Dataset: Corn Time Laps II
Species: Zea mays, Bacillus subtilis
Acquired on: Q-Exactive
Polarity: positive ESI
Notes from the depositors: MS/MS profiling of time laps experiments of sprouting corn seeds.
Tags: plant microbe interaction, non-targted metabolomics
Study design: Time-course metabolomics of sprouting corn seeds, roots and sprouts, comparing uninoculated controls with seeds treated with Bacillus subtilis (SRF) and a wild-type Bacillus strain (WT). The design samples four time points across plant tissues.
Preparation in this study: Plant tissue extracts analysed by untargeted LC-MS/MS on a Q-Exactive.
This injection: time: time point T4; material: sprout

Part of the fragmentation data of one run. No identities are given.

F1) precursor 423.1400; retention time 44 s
125.0168 31
126.0247 7
127.0325 59
138.0549 9
139.0385 3
166.0499 24
195.0520 3
302.0588 3
320.0699 62
379.1435 100

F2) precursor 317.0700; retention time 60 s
130.0504 5
136.0390 5
152.0319 100
160.0370 22
171.0107 18
188.0320 11
244.0576 12
289.0800 12
299.0632 13
317.0738 82

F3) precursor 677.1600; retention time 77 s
138.0551 52
162.0224 14
170.0273 51
179.0486 17
196.0429 100
198.0220 13
199.0720 16
233.0600 16
299.0688 20
316.0960 32

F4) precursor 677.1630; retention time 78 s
138.0551 45
162.0220 19
170.0270 42
179.0487 21
196.0428 100
233.0591 15
299.0686 17
316.0954 22
428.0650 15
677.1606 16

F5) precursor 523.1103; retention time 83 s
85.0285 5
164.0344 100
182.0451 38
201.0303 3
229.0254 9
278.0761 5
313.0466 7
358.0682 14
394.0687 6
523.1104 11

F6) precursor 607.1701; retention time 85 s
296.0472 3
312.0424 18
340.0370 20
349.2639 3
358.0484 16
504.1035 21
520.1003 100
548.0918 2
589.2817 3
607.1697 26

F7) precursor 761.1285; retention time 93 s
160.0372 2
199.0217 2
218.0428 10
227.0165 29
392.0592 100

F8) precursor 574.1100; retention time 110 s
201.0069 20
219.0178 100
237.0283 99
261.0276 43
270.0281 24
279.0384 50
294.0284 24
347.0956 88
454.0663 66
472.0765 48

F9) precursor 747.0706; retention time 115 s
150.0549 12
178.0501 100
179.0536 31
180.0532 10
196.0606 24
197.0637 11
208.0606 71
209.0642 28
210.0656 13
226.0702 10

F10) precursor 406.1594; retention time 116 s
156.0843 6
162.0222 8
179.0523 7
180.0657 7
181.0692 9
208.0606 66
209.0640 100
226.0712 8
227.0746 12
259.1109 32

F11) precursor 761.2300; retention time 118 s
129.1584 4
154.0502 25
166.0500 30
178.0498 23
180.0652 6
194.0450 31
195.0482 4
208.0606 100
212.0561 7
226.0713 22

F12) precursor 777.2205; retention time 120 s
123.0441 5
137.0471 5
153.0544 6
166.0500 89
181.0370 13
194.0449 100
196.0605 59
212.0555 31
224.0556 95
242.0659 19
